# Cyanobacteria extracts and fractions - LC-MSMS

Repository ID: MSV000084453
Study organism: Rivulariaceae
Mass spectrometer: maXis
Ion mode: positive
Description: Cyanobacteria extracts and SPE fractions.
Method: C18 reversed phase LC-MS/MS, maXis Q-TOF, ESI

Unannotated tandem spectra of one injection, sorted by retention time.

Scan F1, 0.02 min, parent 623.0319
540.0040|100
623.0320|92
477.9851|40
558.0155|35
393.9639|27
475.9905|27
455.9827|22
413.9707|18
415.9659|16
331.9447|15
541.0060|11
351.9513|10
289.9308|8
457.9785|7

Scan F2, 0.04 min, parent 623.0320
623.0317|100
540.0041|82
477.9848|31
558.0156|25
475.9894|16
393.9630|16
455.9837|14
415.9665|11
413.9692|10
541.0062|9
331.9441|9
351.9512|8
289.9307|5
457.9790|5

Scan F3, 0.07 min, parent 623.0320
623.0320|100
540.0038|85
477.9856|34
558.0158|29
393.9633|19
475.9897|18
455.9830|17
413.9707|13
415.9664|12
331.9447|10
541.0062|9
351.9503|8
289.9317|6
457.9795|5

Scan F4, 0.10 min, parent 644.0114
644.0128|100
602.0160|25
325.2079|10
603.0192|5
516.8430|4

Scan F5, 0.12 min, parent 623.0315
623.0314|100
540.0036|84
477.9852|33
558.0142|29
475.9895|18
393.9632|18
455.9834|17
415.9667|13
413.9705|11
331.9456|10
541.0076|9
351.9504|7
289.9326|6
457.9789|5

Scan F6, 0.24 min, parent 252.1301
104.0799|100
132.0779|28
252.1297|20
105.0836|7

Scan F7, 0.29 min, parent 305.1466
305.1462|100
136.9513|14
154.9634|9
303.1266|5
119.0617|4
303.2202|4
96.0608|4
303.1001|3
172.9777|3
177.1452|3
264.9580|3
149.0804|3
160.0986|3
225.0871|3

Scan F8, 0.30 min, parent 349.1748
349.1748|100
136.9514|26
154.9633|20
157.0803|5
169.0818|4
138.9473|4
172.9747|4
248.9582|3
100.9422|3
181.0789|3
214.9733|3
230.9567|3
163.0513|3

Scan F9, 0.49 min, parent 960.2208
644.0102|100
339.1851|59
341.1982|29
340.1840|18
645.0138|13
357.1953|9
622.0220|7
342.2036|5
646.0081|4
358.1965|4
339.2848|3

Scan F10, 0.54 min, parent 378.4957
339.1837|100
357.1949|13
148.9873|12
340.1859|11
376.2438|9
295.1786|9
180.9620|8
121.0748|8
137.0726|7
281.1764|7
206.9106|7
244.9526|6
335.1618|6
296.3501|6

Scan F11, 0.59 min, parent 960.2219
644.0121|100
339.1840|44
341.1997|23
645.0203|12
340.1822|6
357.1936|5
343.2118|5
299.0489|4
646.0325|4
342.2021|3
339.2753|3

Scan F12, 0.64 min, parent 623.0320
623.0315|100
540.0037|84
477.9851|33
558.0144|28
475.9893|19
455.9825|17
393.9638|17
413.9705|12
415.9649|11
331.9442|10
541.0059|9
351.9514|8
457.9790|5
289.9310|5

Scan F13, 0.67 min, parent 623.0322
623.0320|100
540.0042|85
477.9856|32
558.0155|26
393.9633|20
455.9828|17
475.9897|17
415.9661|12
413.9704|11
331.9445|10
541.0066|10
351.9522|7
457.9816|6
289.9327|5

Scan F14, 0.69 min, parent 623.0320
623.0314|100
540.0037|85
477.9854|32
558.0151|27
393.9635|18
475.9889|18
455.9826|16
413.9696|12
415.9669|12
541.0065|10
331.9444|9
351.9510|7
457.9769|5
289.9311|5

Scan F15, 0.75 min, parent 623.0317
623.0317|100
540.0041|80
477.9857|29
558.0164|27
475.9899|17
393.9633|17
455.9824|15
413.9710|11
541.0057|10
415.9669|10
331.9445|9
351.9496|7
457.9797|5
289.9322|5

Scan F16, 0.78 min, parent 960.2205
644.0089|100
339.1837|72
341.1999|41
645.0139|25
340.1858|19
357.1964|19
622.0318|11
342.2008|6
343.2116|5
299.0524|4
646.0192|4
355.0686|3
415.0275|3
357.1486|3

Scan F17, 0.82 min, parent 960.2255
644.0135|100
339.1836|57
341.2007|39
645.0127|15
340.1853|11
343.2173|6
342.2071|5
358.2005|4
357.1967|4
299.0500|3

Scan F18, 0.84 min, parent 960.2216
644.0114|100
339.1829|65
341.1995|46
645.0128|16
357.1934|15
340.1874|10
342.2051|7
622.0268|6
158.9428|4
355.0563|4

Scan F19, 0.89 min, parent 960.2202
644.0104|100
339.1818|49
341.1994|44
645.0214|16
342.2040|13
357.1936|12
340.1884|10
343.2101|9
646.0182|4
344.2170|4
355.0575|4
158.9436|3
359.0233|3
359.2073|3

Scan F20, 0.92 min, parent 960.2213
644.0125|100
339.1823|66
341.1992|49
340.1861|21
645.0118|16
357.1941|11
342.1981|7
646.0096|6
339.2774|4
430.0893|4
358.1989|4
337.0912|3

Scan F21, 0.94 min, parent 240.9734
84.9307|100
162.9510|63
180.9667|32
102.9452|15
134.9550|14
198.9765|10
119.0614|9
134.9327|9
119.9336|8
152.9712|6
116.9472|6
163.0903|6
156.0704|5

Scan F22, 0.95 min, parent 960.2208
644.0107|100
339.1846|72
341.2000|26
340.1891|14
357.1924|14
645.0142|13
342.2068|8
646.0174|6
358.1998|5
343.2165|5
239.0818|4
281.0352|3
566.1325|3
345.2272|3

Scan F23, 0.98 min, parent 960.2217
644.0122|100
339.1844|76
341.1994|45
340.1870|21
645.0132|20
342.2079|15
343.2119|7
357.1875|6
646.0135|6
622.0276|5
299.0525|3
455.3120|3
100.9737|3

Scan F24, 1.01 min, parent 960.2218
644.0110|100
339.1847|54
341.2013|41
357.1956|14
342.2064|13
645.0165|12
340.1872|7
343.2134|5
622.0275|5
341.2442|4
221.0699|3

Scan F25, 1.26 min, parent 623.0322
623.0317|100
540.0037|92
477.9852|33
558.0150|31
393.9636|21
475.9902|19
455.9823|18
415.9665|15
413.9705|14
331.9443|11
541.0060|11
351.9514|8
289.9315|7
457.9778|5

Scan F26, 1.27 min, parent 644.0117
644.0105|100
602.0219|17
327.2178|10
341.1989|8
622.0204|6
582.0017|6
325.2073|5
326.2112|5

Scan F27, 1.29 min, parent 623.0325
623.0314|100
540.0040|86
477.9851|32
558.0150|28
475.9892|21
393.9644|21
455.9831|17
413.9705|14
415.9663|13
331.9436|11
541.0073|11
351.9509|7
289.9309|6
457.9800|6

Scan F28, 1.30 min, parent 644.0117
644.0132|100
602.0267|10
325.2062|10
327.2166|7
622.0302|6
582.0201|5
333.9262|5
538.0140|5
123.9743|5
357.0488|5
315.9770|5
443.1582|5

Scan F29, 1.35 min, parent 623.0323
623.0319|100
540.0042|77
477.9857|32
558.0156|26
393.9641|18
475.9889|17
455.9835|15
415.9670|11
413.9704|10
541.0067|9
331.9452|9
351.9517|7
289.9325|6
457.9792|6

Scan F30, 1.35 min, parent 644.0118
644.0125|100
602.0202|12
341.1971|7
518.0153|7
327.2155|6
422.8243|6
250.9275|5
516.8423|5

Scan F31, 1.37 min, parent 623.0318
623.0316|100
540.0039|83
477.9853|33
558.0150|26
393.9637|20
475.9890|18
455.9831|17
415.9673|11
413.9709|11
331.9440|10
541.0071|9
351.9521|6
457.9771|6
289.9314|5

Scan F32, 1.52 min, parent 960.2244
644.0099|100
339.1825|42
341.2002|26
357.1939|16
645.0091|12
340.1870|11
343.2131|9
342.2019|5
358.2003|4
646.0292|3

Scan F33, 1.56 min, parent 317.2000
162.9532|100
119.0609|51
145.0780|42
105.0431|39
161.0746|38
84.9311|34
133.0769|31
131.0614|31
107.0591|30
180.9637|27
143.0613|26
93.0399|24
157.0795|23
197.1129|22

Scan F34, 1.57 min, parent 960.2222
644.0118|100
339.1830|61
341.1987|36
645.0157|23
357.1954|11
340.1905|8
342.2013|7
343.2144|7
299.0483|5
100.9753|3
359.2006|3

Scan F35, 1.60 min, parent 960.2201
644.0088|100
339.1849|68
341.1990|41
645.0126|21
340.1867|19
357.1901|15
342.2047|6
343.2051|6
355.0602|4
338.1102|4
239.0781|4
429.0791|4
225.0246|3
226.9385|3

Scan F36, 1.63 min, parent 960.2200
644.0096|100
339.1839|73
341.2001|38
340.1898|19
357.1977|14
645.0120|11
342.2010|8
622.0300|6
299.0550|6
358.1953|5
343.1998|5
646.0164|4
344.2306|4
355.0668|3

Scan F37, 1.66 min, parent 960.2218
644.0131|100
339.1845|68
341.2010|31
340.1931|14
342.2015|8
645.0118|5
357.1899|5

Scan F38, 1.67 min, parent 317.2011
162.9532|100
145.0785|44
119.0589|41
133.0783|38
180.9659|35
105.0428|33
161.0766|32
107.0591|30
131.0608|29
91.0253|27
159.0948|23
93.0414|23
155.0657|23
157.0814|22

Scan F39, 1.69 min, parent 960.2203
644.0103|100
339.1831|56
341.1988|20
340.1858|17
645.0129|17
343.2123|8
357.1934|7
342.2028|7
343.1849|4

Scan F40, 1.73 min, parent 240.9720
84.9306|100
162.9519|44
180.9649|30
102.9435|21
134.9559|16
104.9749|8
198.9751|8
105.0435|7
145.0766|7
120.9538|6
109.0746|6
176.9600|6
162.8952|5

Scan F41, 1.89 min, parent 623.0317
623.0319|100
540.0043|80
477.9853|29
558.0154|25
393.9641|18
475.9904|18
455.9831|15
413.9706|13
331.9431|10
415.9674|9
541.0072|9
351.9518|7
289.9315|6
457.9788|5

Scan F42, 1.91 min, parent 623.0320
623.0317|100
540.0038|87
477.9855|35
558.0147|26
393.9639|20
475.9893|20
455.9832|16
415.9661|12
413.9718|12
331.9448|10
541.0071|9
351.9503|6
289.9320|6
457.9779|5

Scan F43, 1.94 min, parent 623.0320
623.0316|100
540.0038|82
477.9856|31
558.0145|28
393.9632|18
475.9900|17
455.9828|16
413.9710|12
415.9663|11
541.0071|11
331.9441|9
351.9517|6
289.9321|6
457.9798|5

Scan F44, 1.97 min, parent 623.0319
623.0317|100
540.0043|83
477.9858|33
558.0151|27
393.9637|21
455.9836|18
475.9883|16
413.9715|12
415.9667|12
331.9433|10
541.0049|9
351.9511|7
289.9323|7
457.9784|5

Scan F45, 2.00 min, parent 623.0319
623.0313|100
540.0043|82
477.9851|32
558.0154|27
393.9639|19
475.9892|19
455.9821|16
413.9720|12
415.9666|12
541.0059|10
331.9442|10
457.9808|6
351.9525|6
289.9322|5

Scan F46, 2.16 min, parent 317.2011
162.9527|100
180.9654|79
105.0420|43
119.0602|42
84.9296|41
147.0952|38
107.0584|32
133.0770|32
161.0760|29
145.0796|28
157.0801|28
93.0417|26
197.1158|25
159.0945|25

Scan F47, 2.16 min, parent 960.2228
644.0134|100
339.1837|52
341.2000|44
645.0159|22
342.2028|13
340.1866|12
357.1930|12
343.2127|7
646.0071|4
226.9283|4
337.1604|4
299.0445|3

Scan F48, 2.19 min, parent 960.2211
644.0121|100
339.1833|63
341.1998|49
645.0128|19
357.1917|15
340.1857|13
342.1989|9
343.2083|5
337.1664|4
343.1760|4
622.0190|4
471.1993|4

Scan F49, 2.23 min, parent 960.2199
644.0120|100
339.1835|68
341.1971|30
645.0176|11
340.1852|10
342.2025|10
357.1965|10
358.2011|7
343.2138|5
646.0211|5
343.1291|3
225.0241|3

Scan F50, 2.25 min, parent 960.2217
644.0109|100
339.1836|75
341.1998|37
645.0163|21
340.1873|20
342.2062|13
357.1922|10
343.2188|6
355.0582|4
622.0321|4
337.1751|4
337.0957|4
568.9290|3

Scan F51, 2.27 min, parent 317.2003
162.9537|100
180.9641|82
84.9299|47
133.0776|39
145.0780|31
161.0757|27
147.0955|26
198.9774|26
105.0434|22
107.0577|22
171.0975|22
177.0720|22
119.0610|19
143.0636|19

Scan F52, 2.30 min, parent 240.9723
84.9306|100
162.9520|53
180.9624|21
198.9745|11
102.9440|6
134.9572|5
88.9207|4
170.9393|4
135.9362|4
112.9340|4

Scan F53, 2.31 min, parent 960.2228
644.0109|100
339.1829|49
341.1984|32
340.1887|14
357.1968|12
645.0112|9
622.0255|4
343.2119|3
90.9485|3

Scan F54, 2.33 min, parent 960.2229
644.0137|100
339.1854|58
341.1983|39
340.1894|20
357.1918|11
645.0074|8
342.1995|8
90.9479|3
335.1653|3
343.2124|3

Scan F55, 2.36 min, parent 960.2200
644.0129|100
339.1839|83
341.2016|54
340.1860|22
645.0105|12
343.2129|9
342.2052|8
357.1971|7
211.8599|5
358.1999|5
299.0475|4
415.8373|3
571.9492|3
357.2383|3

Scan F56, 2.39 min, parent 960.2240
644.0123|100
339.1838|72
341.2009|33
645.0159|20
340.1868|16
357.1883|7
358.1946|5
343.2054|4
420.1791|4
342.2007|4
337.1725|3
343.1818|3
791.9813|3

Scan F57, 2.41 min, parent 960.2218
644.0103|100
339.1820|38
341.1999|19
645.0170|14
357.1969|13
340.1900|12
342.2014|9
158.9408|4
646.0150|4

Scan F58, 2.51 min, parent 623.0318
623.0324|100
540.0042|86
477.9857|34
558.0154|27
475.9908|18
393.9643|18
455.9835|15
413.9714|12
415.9669|11
331.9445|10
541.0077|9
351.9521|8
457.9779|6
289.9317|5

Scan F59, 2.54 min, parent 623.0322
623.0319|100
540.0047|82
477.9854|32
558.0150|30
393.9632|20
475.9898|19
455.9826|17
413.9706|12
415.9668|11
541.0062|10
331.9434|10
351.9512|7
289.9310|6
457.9777|5

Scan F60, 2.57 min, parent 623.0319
623.0320|100
540.0035|84
477.9861|34
558.0150|27
475.9897|19
393.9635|18
455.9824|16
413.9705|13
415.9662|12
331.9437|11
541.0065|10
351.9510|8
289.9322|6
457.9791|6
